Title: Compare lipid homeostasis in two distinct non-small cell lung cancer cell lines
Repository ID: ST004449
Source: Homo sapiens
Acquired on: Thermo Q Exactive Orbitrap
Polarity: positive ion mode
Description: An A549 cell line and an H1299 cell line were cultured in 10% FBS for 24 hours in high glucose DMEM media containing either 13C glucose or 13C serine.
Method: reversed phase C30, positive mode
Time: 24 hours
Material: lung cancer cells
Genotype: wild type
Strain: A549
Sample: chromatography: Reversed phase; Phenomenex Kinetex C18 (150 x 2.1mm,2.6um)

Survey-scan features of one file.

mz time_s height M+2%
859.803 1374 5.0e5 -
858.800 1374 3.9e5 -
807.768 1374 3.7e5 -
828.768 1374 3.7e5 -
829.772 1374 3.4e5 -
887.826 1374 3.1e5 -
827.765 1374 3.0e5 -
804.757 1374 2.8e5 -
811.783 1374 2.3e5 -
908.813 1374 2.2e5 -
938.844 1374 2.2e5 -
768.708 1375 7.9e5 -
855.789 1375 4.6e5 96
874.784 1375 4.1e5 -
832.781 1375 4.1e5 -
900.785 1375 3.6e5 -
910.821 1375 2.8e5 -
803.754 1375 2.6e5 -
606.469 1375 2.1e5 -
372.319 1375 2.1e5 -
771.716 1375 2.0e5 -
861.811 1376 4.4e5 -
694.496 1376 2.3e5 -
802.749 1376 2.2e5 -
842.816 1376 2.1e5 -
865.825 1376 2.0e5 -
794.723 1377 9.5e5 -
822.754 1377 7.1e5 -
860.808 1377 3.6e5 -
853.783 1377 3.6e5 -
847.758 1377 3.5e5 -
878.797 1377 3.2e5 -
447.347 1377 2.2e5 -
788.723 1378 2.2e5 -
272.223 1378 2.1e5 -
820.740 1379 1.0e6 -
848.770 1379 6.8e5 -
846.755 1379 5.5e5 -
645.629 1380 6.0e5 -
900.797 1380 3.3e5 -
1014.915 1380 3.0e5 -
1246.162 1380 2.5e5 -
904.812 1380 2.0e5 -
519.405 1381 2.7e5 -
972.802 1382 5.6e5 -
1000.831 1382 3.2e5 -
1002.836 1382 2.9e5 -
762.702 1383 8.5e5 -
1024.976 1383 6.6e5 -
975.813 1383 5.4e5 -
492.332 1383 2.2e5 -
816.713 1383 2.0e5 -
977.832 1384 9.8e5 -
976.832 1384 9.6e5 -
979.917 1384 8.4e5 31
872.771 1384 5.1e5 -
956.765 1384 4.2e5 36
813.685 1384 3.6e5 -
695.644 1384 3.6e5 -
965.826 1384 3.0e5 -
709.613 1384 2.9e5 -
913.794 1384 2.8e5 -
959.948 1384 2.7e5 -
1044.955 1384 2.2e5 -
370.351 1384 2.0e5 -
797.721 1384 2.0e5 -
635.489 1384 2.0e5 -
972.743 1385 3.6e5 -
988.872 1385 2.3e5 -
966.871 1385 9.3e5 -
815.700 1385 7.4e5 -
782.724 1385 5.2e5 -
1025.977 1385 3.3e5 -
461.290 1385 2.9e5 -
999.871 1385 2.9e5 -
616.463 1385 2.7e5 -
370.387 1385 2.6e5 -
368.389 1385 2.2e5 -
959.845 1386 1.3e6 -
956.835 1386 8.6e5 -
957.839 1386 8.5e5 -
947.729 1386 3.4e5 -
814.776 1386 3.2e5 -
711.640 1386 3.0e5 -
815.735 1386 2.1e5 -
930.752 1387 4.3e5 -
946.726 1387 2.7e5 -
531.408 1387 2.3e5 -
911.822 1388 1.3e6 66
941.859 1388 8.8e5 62
945.870 1388 6.2e5 49
875.783 1388 5.4e5 -
896.770 1388 5.4e5 -
723.709 1388 2.3e5 -
722.527 1388 2.2e5 -
905.801 1389 1.1e6 -
903.799 1389 8.5e5 -
915.837 1389 6.6e5 108
919.848 1389 6.3e5 46
923.861 1389 2.9e5 -
705.582 1390 3.5e5 -
727.642 1391 2.0e5 -
883.809 1391 3.5e5 -
1031.867 1391 2.5e5 -
606.468 1391 2.4e5 -
865.791 1391 2.1e5 -
837.770 1392 3.8e5 -
860.769 1392 2.3e5 -
773.730 1392 2.0e5 -
452.243 1392 2.0e5 -
810.753 1393 4.8e5 -
1278.167 1393 2.9e5 -
782.724 1394 5.8e5 31
863.784 1395 3.4e5 -
836.769 1396 4.3e5 -
862.785 1396 3.1e5 -
808.739 1397 5.0e5 -
834.755 1397 4.5e5 -
1033.876 1397 2.3e5 -
484.270 1400 3.1e5 -
1246.162 1400 2.1e5 -
777.719 1401 2.3e5 -
910.826 1402 5.3e5 -
1014.913 1402 3.4e5 -
1057.968 1402 2.8e5 -
467.262 1402 2.5e5 -
815.735 1402 1.9e5 -
924.801 1403 1.2e6 -
901.796 1403 1.1e6 -
937.846 1403 9.6e5 -
933.832 1403 8.8e5 -
898.786 1403 7.4e5 -
715.634 1403 2.4e5 -
404.352 1403 2.4e5 -
942.866 1403 4.4e5 -
724.730 1404 2.6e5 -
873.773 1404 2.4e5 -
951.888 1405 1.4e6 -
1250.136 1405 1.3e6 -
995.911 1405 1.0e6 -
788.611 1405 9.7e5 -
679.576 1405 4.4e5 -
726.686 1405 4.2e5 -
1021.832 1405 3.7e5 -
577.447 1405 3.6e5 -
558.421 1405 3.4e5 -
401.324 1405 3.0e5 -
622.633 1405 2.9e5 -
715.599 1405 2.5e5 -
1000.875 1405 2.2e5 -
1026.956 1405 2.1e5 -
400.254 1405 2.1e5 -
651.641 1405 2.1e5 -
939.811 1408 3.0e5 -
998.922 1408 2.6e5 -
498.400 1408 2.3e5 -
422.254 1408 2.3e5 -
1010.880 1408 2.2e5 -
772.692 1408 2.2e5 -
979.844 1409 1.2e6 -
963.861 1409 9.5e5 -
978.844 1409 7.5e5 -
961.855 1409 7.0e5 -
988.879 1409 3.4e5 -
1004.859 1409 2.4e5 -
950.817 1409 1.3e6 74
905.824 1409 1.3e6 -
962.859 1409 7.4e5 -
899.877 1409 5.1e5 -
993.899 1409 4.3e5 -
896.866 1409 3.2e5 -
992.894 1409 2.9e5 -
990.886 1409 2.8e5 -
609.593 1409 2.1e5 -
832.788 1410 1.4e6 -
867.838 1410 1.1e6 101
959.849 1410 6.3e5 -
790.558 1410 4.7e5 -
894.860 1410 4.1e5 -
901.883 1410 2.7e5 -
256.246 1410 2.6e5 -
915.810 1410 2.5e5 -
239.149 1410 2.2e5 -
885.826 1411 1.4e6 -
841.819 1411 1.4e6 105
845.833 1411 1.1e6 95
891.850 1411 1.0e6 -
924.801 1411 8.3e5 -
875.866 1411 5.1e5 67
853.860 1411 2.9e5 -
884.823 1412 1.1e6 -
871.852 1412 1.1e6 80
883.819 1412 1.0e6 -
902.814 1412 1.0e6 -
882.817 1412 9.3e5 -
830.779 1412 9.0e5 -
849.846 1412 5.9e5 85
895.863 1412 5.0e5 -
897.870 1412 4.2e5 -
1008.871 1412 3.2e5 -
